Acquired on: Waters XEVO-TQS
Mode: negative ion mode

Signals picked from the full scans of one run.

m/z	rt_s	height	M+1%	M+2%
190.455	340	5.5e5	-	-
134.925	342	1.5e6	-	-
190.655	342	9.9e5	-	-
169.107	342	8.0e5	-	-
451.348	342	7.5e5	-	-
138.183	342	6.3e5	-	-
157.536	342	3.6e5	-	-
213.000	342	3.2e5	-	-
179.083	344	1.3e6	-	-
150.553	344	9.1e5	-	-
168.908	344	7.7e5	-	-
136.454	344	6.2e5	-	-
98.747	344	5.5e5	-	-
172.632	344	4.8e5	-	-
248.778	344	4.5e5	-	-
97.151	344	3.1e5	-	-
421.953	346	1.6e6	-	-
97.084	346	1.1e6	-	-
99.013	346	7.8e5	-	-
422.951	346	6.7e5	-	-
135.191	346	6.5e5	-	-
179.149	346	5.8e5	-	-
180.812	346	4.9e5	-	-
151.019	346	4.6e5	-	-
134.393	348	1.4e6	-	-
449.752	348	1.3e6	-	-
97.018	348	8.4e5	-	-
690.760	348	7.6e5	-	-
422.818	348	7.3e5	-	-
134.659	350	1.9e6	-	-
150.819	350	1.3e6	-	-
174.893	350	1.3e6	-	-
191.054	350	1.1e6	-	-
190.389	350	1.0e6	-	-
128.806	352	1.2e6	-	-
173.031	352	1.1e6	-	-
174.494	352	1.0e6	-	-
136.787	352	9.9e5	-	-
422.884	352	8.7e5	-	-
423.017	352	7.9e5	-	-
248.911	352	5.2e5	-	-
128.740	354	1.1e6	-	-
135.124	354	8.6e5	-	-
157.669	354	8.5e5	-	-
169.041	354	5.7e5	-	-
132.996	356	1.5e6	-	-
422.618	356	1.1e6	-	-
210.672	356	8.8e5	-	-
422.751	356	7.5e5	-	-
450.616	356	7.1e5	-	-
266.601	356	4.7e5	-	-
161.061	356	4.1e5	-	-
132.464	358	1.5e6	-	-
421.820	360	2.3e6	-	-
150.952	360	2.2e6	-	-
422.352	360	1.8e6	-	-
133.063	360	1.8e6	-	-
450.018	360	1.7e6	-	-
137.651	360	1.2e6	-	-
128.673	360	9.2e5	-	-
162.524	360	7.7e5	-	-
146.962	360	7.4e5	-	-
451.281	360	7.1e5	-	-
134.326	362	2.0e6	-	-
160.529	362	1.6e6	-	-
190.921	362	1.3e6	-	-
449.951	362	1.2e6	-	-
146.829	362	1.1e6	-	-
134.260	362	1.1e6	-	-
160.795	362	6.8e5	-	-
96.685	362	5.1e5	-	-
164.585	362	4.7e5	-	-
174.627	364	1.1e6	-	-
163.122	364	6.5e5	-	-
394.088	364	5.4e5	-	-
128.474	364	5.2e5	-	-
191.120	364	4.8e5	-	-
422.153	366	2.0e6	-	-
421.554	366	1.1e6	-	-
128.407	366	1.0e6	-	-
267.665	366	9.6e5	-	-
129.072	366	9.4e5	-	-
190.322	366	3.9e5	-	-
449.552	366	3.8e5	-	-
138.050	368	1.2e6	-	-
174.694	368	1.2e6	-	-
208.544	368	1.1e6	-	-
98.747	368	7.1e5	-	-
147.028	368	6.6e5	-	-
96.885	368	6.4e5	-	-
137.452	368	5.9e5	-	-
208.810	368	5.5e5	-	-
134.925	370	2.0e6	-	-
174.561	370	1.5e6	-	-
450.417	370	1.1e6	-	-
137.053	370	9.3e5	-	-
450.882	370	8.8e5	-	-
150.553	370	8.4e5	-	-
160.462	370	7.8e5	-	-
182.940	370	7.0e5	-	-
449.685	372	1.5e6	-	-
132.664	372	1.4e6	-	-
135.058	372	9.6e5	-	-
150.886	372	8.4e5	-	-
78.862	372	6.3e5	-	-
209.076	372	3.7e5	-	-
163.056	372	2.5e5	-	-
132.930	374	2.1e6	-	-
174.428	374	1.8e6	-	-
179.016	374	1.4e6	-	-
98.680	374	1.3e6	-	-
174.760	374	1.2e6	-	-
423.416	374	7.4e5	-	-
150.753	374	6.9e5	-	-
208.677	374	3.8e5	-	-
178.883	376	1.7e6	-	-
422.552	376	1.3e6	-	-
164.519	376	1.1e6	-	-
160.861	376	1.0e6	-	-
423.217	376	7.3e5	-	-
133.196	376	4.7e5	-	-
168.908	378	9.0e5	-	-
209.009	378	6.8e5	-	-
160.728	378	6.8e5	-	-
185.068	378	5.1e5	-	-
208.610	378	4.4e5	-	-
179.083	380	1.7e6	-	-
132.331	380	1.3e6	-	-
146.496	380	7.3e5	-	-
162.590	380	6.9e5	-	-
164.918	380	4.3e5	-	-
160.595	382	1.2e6	-	-
472.629	382	1.2e6	-	-
190.522	382	1.0e6	-	-
136.388	382	9.3e5	-	-
266.867	382	8.7e5	-	-
232.020	382	3.8e5	-	-
138.250	384	1.9e6	-	-
178.750	384	1.2e6	-	-
136.720	384	1.1e6	-	-
412.576	384	6.9e5	-	-
135.124	384	6.8e5	-	-
162.989	384	5.7e5	-	-
168.642	384	5.7e5	-	-
146.629	384	5.6e5	-	-
190.721	386	1.5e6	-	-
137.851	386	1.4e6	-	-
450.151	386	1.4e6	-	-
178.883	386	1.4e6	-	-
162.923	386	9.7e5	-	-
96.951	386	9.6e5	-	-
174.827	388	1.1e6	-	-
423.150	388	9.3e5	-	-
178.617	388	8.4e5	-	-
169.041	388	7.6e5	-	-
451.281	388	6.3e5	-	-
137.053	390	1.2e6	-	-
182.608	390	7.5e5	-	-
150.952	390	7.4e5	-	-
164.785	390	5.7e5	-	-
162.324	390	5.5e5	-	-
134.991	392	1.8e6	-	-
422.219	392	1.5e6	-	-
128.740	392	1.3e6	-	-
449.951	392	1.3e6	-	-
117.168	392	1.2e6	-	-
162.856	392	1.1e6	-	-
128.873	392	9.9e5	-	-
421.820	394	2.1e6	-	-
132.664	394	1.1e6	-	-
146.895	394	1.0e6	-	-
98.481	394	9.5e5	-	-
147.095	394	7.8e5	-	-
162.657	394	7.2e5	-	-
422.751	394	7.1e5	-	-
450.483	396	1.0e6	-	-
98.547	396	9.7e5	-	-
98.813	396	8.0e5	-	-
161.061	396	3.6e5	-	-
422.685	398	1.3e6	-	-
128.673	398	9.2e5	-	-
136.920	398	7.9e5	-	-
169.107	398	7.9e5	-	-
151.019	398	5.0e5	-	-
210.406	398	4.9e5	-	-
160.462	400	1.1e6	-	-
175.226	400	5.7e5	-	-
136.521	400	2.6e5	-	-
422.286	402	1.6e6	-	-
96.685	402	7.6e5	-	-
162.258	404	1.2e6	-	-
422.552	404	1.1e6	-	-
137.718	404	9.1e5	-	-
208.344	404	8.2e5	-	-
164.386	404	4.9e5	-	-
160.662	406	1.8e6	-	-
450.417	406	1.3e6	-	-
191.054	406	8.4e5	-	-
208.411	406	7.9e5	-	-
78.929	406	7.2e5	-	-
136.654	406	6.1e5	-	-
208.943	406	5.0e5	-	-
451.148	406	4.2e5	-	-
421.754	408	2.2e6	-	-
136.853	408	1.4e6	-	-
190.455	408	8.8e5	-	-
163.056	408	8.0e5	-	-
150.952	408	7.8e5	-	-
179.016	408	7.1e5	-	-
209.209	408	6.3e5	-	-
175.093	408	5.2e5	-	-
96.353	408	3.1e5	-	-
449.685	410	9.7e5	-	-
173.031	410	8.7e5	-	-
132.265	410	8.4e5	-	-
174.893	410	8.2e5	-	-
450.882	410	6.6e5	-	-
78.463	410	6.0e5	-	-
162.191	410	5.0e5	-	-
150.487	410	4.7e5	-	-
163.189	410	3.8e5	-	-
164.519	410	2.8e5	-	-
450.284	412	7.9e5	-	-
96.818	412	7.3e5	-	-
422.618	412	6.6e5	-	-
78.596	412	6.4e5	-	-
136.587	412	6.3e5	-	-
265.072	412	4.6e5	-	-
450.949	414	1.2e6	-	-
132.863	414	1.2e6	-	-
179.216	414	1.2e6	-	-
178.484	414	8.9e5	-	-
137.119	414	8.1e5	-	-
150.686	414	8.0e5	-	-
99.079	414	7.3e5	-	-
450.018	416	1.6e6	-	-
138.183	416	1.3e6	-	-
172.965	416	6.9e5	-	-
212.667	416	6.2e5	-	-
393.689	418	1.1e6	-	-
160.329	418	1.1e6	-	-
78.796	418	9.0e5	-	-
129.205	418	8.4e5	-	-
97.084	418	5.9e5	-	-
147.028	418	4.9e5	-	-
132.930	420	1.9e6	-	-
134.991	420	1.6e6	-	-
421.953	420	1.5e6	-	-
449.818	420	1.4e6	87	-
128.540	420	1.4e6	-	-
190.655	420	9.9e5	-	-
178.418	420	9.0e5	-	-
164.718	420	6.4e5	-	-
211.005	420	6.0e5	-	-
164.452	420	5.2e5	-	-
422.086	422	2.1e6	-	-
132.597	422	1.2e6	-	-
211.138	422	7.4e5	-	-
128.474	422	5.2e5	-	-
98.614	422	4.9e5	-	-
209.142	422	3.7e5	-	-
422.153	424	1.9e6	62	-
132.730	424	1.4e6	-	-
160.994	424	1.0e6	-	-
174.760	424	7.3e5	-	-
136.454	424	6.3e5	-	-
422.951	424	3.9e5	-	-
421.687	426	1.6e6	-	-
190.987	426	1.2e6	-	-
179.149	426	8.9e5	-	-
137.452	426	8.2e5	-	-
150.620	426	3.6e5	-	-
449.685	428	1.1e6	-	-
208.477	428	7.9e5	-	-
168.775	428	4.2e5	-	-
162.657	430	1.2e6	-	-
449.951	430	1.2e6	-	-
190.854	430	1.0e6	-	-
174.893	430	9.3e5	-	-
248.446	430	7.7e5	-	-
423.084	430	4.5e5	-	-
176.622	430	4.4e5	-	-
150.819	432	2.2e6	-	-
162.989	432	1.2e6	-	-
190.455	432	8.3e5	-	-
98.747	432	5.9e5	-	-
136.720	432	5.9e5	-	-
79.062	434	1.1e6	-	-
138.050	434	1.1e6	-	-
137.585	434	9.1e5	-	-
136.853	434	7.9e5	-	-
175.093	434	6.4e5	-	-
96.486	434	5.5e5	-	-
422.818	434	4.4e5	-	-
138.183	436	8.3e5	-	-
151.019	436	8.0e5	-	-
146.496	436	7.2e5	-	-
472.562	436	7.0e5	-	-
132.797	438	1.3e6	-	-
212.734	438	9.0e5	-	-
174.827	438	7.4e5	-	-
174.494	438	7.0e5	-	-
136.587	438	6.5e5	-	-
212.867	438	5.9e5	-	-
96.885	438	5.6e5	-	-
160.196	440	1.1e6	-	-
137.784	440	1.1e6	-	-
231.887	440	9.2e5	-	-
164.585	440	8.1e5	-	-
136.521	440	6.1e5	-	-
248.512	440	5.4e5	-	-
134.659	442	1.2e6	-	-
134.326	442	7.0e5	-	-
132.265	444	1.1e6	-	-
136.321	444	9.4e5	-	-
190.322	444	9.1e5	-	-
128.806	444	8.5e5	-	-
136.986	444	8.2e5	-	-
208.411	444	4.6e5	-	-
168.575	444	4.4e5	-	-
134.925	446	1.4e6	-	-
164.519	446	8.3e5	-	-
163.056	446	7.9e5	-	-
168.708	446	3.5e5	-	-
162.324	448	1.8e6	-	-
190.655	448	1.3e6	-	-
128.873	448	1.3e6	-	-
78.995	448	1.0e6	-	-
160.861	448	1.0e6	-	-
422.751	448	7.3e5	-	-
184.536	448	7.2e5	-	-
176.888	448	5.0e5	-	-
137.917	448	4.5e5	-	-
164.851	450	1.9e6	-	-
421.754	450	1.8e6	-	-
132.331	450	1.1e6	-	-
150.620	452	1.0e6	-	-
179.083	452	1.0e6	-	-
450.350	452	1.0e6	-	-
174.428	452	5.8e5	-	-
164.984	452	5.5e5	-	-
137.452	452	3.7e5	-	-
96.619	454	1.6e6	-	-
136.853	454	9.5e5	-	-
128.740	454	9.2e5	-	-
423.350	454	9.1e5	-	-
191.120	454	7.5e5	-	-
174.694	454	6.5e5	-	-
128.673	454	5.8e5	-	-
146.829	454	4.9e5	-	-
134.725	456	2.0e6	-	-
134.991	456	1.6e6	-	-
190.721	456	1.3e6	-	-
146.563	456	9.2e5	-	-
190.788	456	7.2e5	-	-
79.261	456	5.6e5	-	-
162.790	458	1.7e6	-	-
160.595	458	1.2e6	-	-
178.484	458	7.9e5	-	-
423.150	458	7.2e5	-	-
78.663	458	5.3e5	-	-
449.618	458	4.6e5	-	-
422.286	460	1.9e6	-	-
136.787	460	1.1e6	-	-
162.923	460	1.0e6	-	-
178.551	462	1.9e6	-	-
160.928	462	1.4e6	-	-
160.662	462	1.3e6	-	-
190.588	462	1.2e6	-	-
132.797	462	1.1e6	-	-
450.217	462	1.1e6	-	-
422.552	462	1.0e6	-	-
208.743	462	9.3e5	-	-
132.464	464	1.6e6	-	-
134.260	464	7.2e5	-	-
78.463	464	6.8e5	-	-
160.196	464	6.2e5	-	-
79.062	464	4.9e5	-	-
173.098	464	4.1e5	-	-
211.071	464	4.0e5	-	-
174.960	467	1.0e6	-	-
163.122	467	7.5e5	-	-
179.149	467	5.0e5	-	-
268.596	467	4.3e5	-	-
160.728	469	1.1e6	-	-
174.494	469	7.8e5	-	-
175.026	471	1.3e6	-	-
450.284	471	1.1e6	-	-
137.651	471	1.0e6	-	-
128.607	471	9.4e5	-	-
449.818	471	7.9e5	-	-
422.884	471	7.5e5	-	-
78.796	471	6.8e5	-	-
98.747	471	5.8e5	-	-
450.084	473	1.8e6	-	-
160.795	473	1.7e6	-	-
132.863	473	1.3e6	-	-
190.522	473	8.5e5	-	-
422.951	473	5.7e5	-	-
178.418	473	4.2e5	-	-
